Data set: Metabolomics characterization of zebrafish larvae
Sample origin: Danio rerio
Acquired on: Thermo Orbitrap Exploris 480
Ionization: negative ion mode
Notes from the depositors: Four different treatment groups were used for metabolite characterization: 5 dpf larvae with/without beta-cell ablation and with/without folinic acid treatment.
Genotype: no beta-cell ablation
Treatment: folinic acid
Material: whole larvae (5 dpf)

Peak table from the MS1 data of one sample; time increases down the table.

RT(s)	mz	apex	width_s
438	352.064	2.1e5	4
438	168.982	1.8e5	4
438	289.124	1.3e5	8
438	301.144	1.3e5	3
438	430.194	1.2e5	3
438	376.163	1.1e5	4
438	412.040	1.1e5	3
438	211.039	1.1e5	3
438	432.030	6.2e5	5
438	361.061	5.4e5	5
438	316.091	2.6e5	5
438	324.094	2.5e5	5
438	481.013	2.0e5	3
438	347.040	1.8e5	4
438	272.089	1.7e5	5
438	246.118	1.6e5	5
438	402.020	1.4e5	3
438	268.974	1.4e5	3
438	271.994	1.2e5	3
438	341.083	1.1e5	3
439	184.986	5.9e5	11
439	367.955	4.2e5	5
439	517.112	2.6e5	4
439	320.093	2.5e5	3
439	238.964	2.3e5	5
439	529.134	1.9e5	3
439	415.072	1.5e5	3
440	416.075	6.2e5	5
440	336.131	5.0e5	6
440	154.064	4.7e5	5
440	193.035	4.5e5	7
440	641.090	4.1e5	196
440	332.006	3.8e5	6
440	184.073	2.8e5	8
440	147.043	2.5e5	6
440	515.055	2.3e5	3
440	382.140	1.9e5	7
440	343.639	1.3e5	3
440	233.025	1.1e5	3
440	726.090	1.1e5	3
440	249.033	6.1e5	5
440	151.062	5.2e5	6
440	285.973	4.9e5	12
440	119.035	4.2e5	56
440	326.989	4.0e5	5
440	285.069	3.9e5	3
440	133.046	3.3e5	5
440	673.268	3.2e5	6
440	828.054	2.1e5	3
440	196.061	1.7e5	4
440	209.030	1.6e5	10
440	221.053	1.3e5	3
441	289.995	6.0e5	3
441	231.082	5.8e5	7
441	714.994	2.8e5	3
441	730.076	2.5e5	4
441	363.096	2.2e5	3
441	227.079	2.1e5	3
441	387.972	1.7e5	4
441	309.074	1.6e5	5
442	167.066	5.1e5	6
442	509.065	4.3e5	4
442	123.048	3.7e5	6
442	71.014	2.0e5	5
442	267.953	1.9e5	5
442	74.024	5.3e5	6
442	178.940	4.6e5	9
442	211.026	4.4e5	7
442	105.038	4.0e5	5
442	581.089	3.8e5	6
442	75.534	3.3e5	4
442	289.986	3.3e5	3
442	531.098	3.0e5	4
442	130.062	2.9e5	5
442	113.024	2.9e5	7
442	161.046	2.5e5	9
442	216.051	2.3e5	5
442	254.950	1.9e5	5
442	198.918	1.7e5	3
442	93.021	1.7e5	30
442	175.946	1.4e5	6
443	118.041	4.7e5	8
443	120.981	4.0e5	6
443	610.144	3.6e5	3
443	149.055	3.1e5	8
443	98.964	2.8e5	6
443	97.960	2.7e5	6
443	285.058	2.4e5	5
443	97.974	2.4e5	10
443	226.177	1.8e5	8
444	197.102	5.7e5	3
444	286.129	4.7e5	4
444	238.128	4.4e5	5
444	176.926	4.2e5	7
444	709.124	4.1e5	4
444	807.101	4.1e5	4
444	382.101	3.6e5	3
444	176.927	3.4e5	6
444	225.062	3.2e5	7
444	257.142	2.7e5	10
444	422.094	2.1e5	3
444	186.992	1.9e5	10
444	196.933	5.6e5	6
444	360.141	5.1e5	3
444	402.100	5.0e5	4
444	429.163	4.9e5	5
444	669.206	4.9e5	5
444	397.102	4.8e5	3
444	554.619	4.2e5	3
444	475.143	4.1e5	5
444	324.117	4.0e5	5
444	618.713	3.4e5	3
444	523.999	3.3e5	7
444	400.652	3.2e5	5
444	298.122	2.5e5	4
444	236.023	2.4e5	3
444	440.038	2.1e5	7
444	280.597	2.1e5	3
445	596.068	4.9e5	5
445	196.923	4.3e5	4
445	668.704	3.5e5	3
445	351.091	3.3e5	4
445	694.042	3.3e5	5
445	142.975	2.7e5	11
445	258.038	2.1e5	4
446	579.027	4.9e5	4
446	770.118	4.8e5	4
446	137.041	4.0e5	6
446	287.129	3.9e5	4
446	572.113	3.5e5	3
446	294.041	3.5e5	4
446	241.012	3.3e5	4
446	413.016	3.2e5	3
446	294.928	3.2e5	8
446	368.584	2.8e5	4
446	247.057	2.8e5	3
446	167.021	2.7e5	3
446	236.903	2.6e5	10
446	338.066	2.5e5	3
446	348.105	2.5e5	4
446	232.902	2.5e5	10
446	505.012	2.4e5	5
446	472.089	2.2e5	3
446	330.870	2.2e5	4
446	769.114	2.1e5	3
446	289.010	2.0e5	3
446	492.007	2.0e5	4
446	450.675	1.9e5	3
446	475.168	1.3e5	4
446	163.025	1.2e5	6
446	362.084	1.2e5	4
446	414.035	5.5e5	4
446	186.965	5.0e5	4
446	432.042	4.2e5	3
446	216.928	4.0e5	9
446	314.905	3.7e5	5
446	247.094	3.6e5	4
446	333.063	3.3e5	5
446	377.069	3.1e5	4
446	387.010	3.0e5	3
446	321.087	2.8e5	3
446	254.123	2.7e5	5
446	252.992	2.1e5	5
446	375.116	1.9e5	3
446	269.063	1.8e5	3
446	296.056	1.5e5	4
446	245.042	1.5e5	3
446	196.976	1.4e5	3
447	787.126	5.4e5	4
447	246.073	4.3e5	4
447	184.002	4.2e5	4
447	412.869	4.0e5	4
447	361.452	3.8e5	4
447	442.017	3.6e5	4
447	344.005	3.4e5	5
447	243.099	2.5e5	4
447	334.880	2.3e5	5
447	723.911	2.2e5	3
447	338.988	2.2e5	7
447	314.893	2.1e5	3
447	292.488	1.9e5	4
447	382.114	1.8e5	8
447	329.938	1.6e5	3
447	201.040	1.0e5	6
447	460.996	9.1e4	3
448	540.054	5.9e5	4
448	689.149	5.6e5	4
448	227.104	5.6e5	6
448	260.089	5.4e5	4
448	520.005	4.9e5	5
448	219.023	4.0e5	5
448	318.143	3.9e5	3
448	625.934	3.9e5	5
448	264.039	3.1e5	6
448	301.475	3.0e5	5
448	559.086	2.2e5	3
448	175.946	2.1e5	5
448	302.452	2.0e5	5
448	319.973	1.9e5	4
448	688.146	1.9e5	3
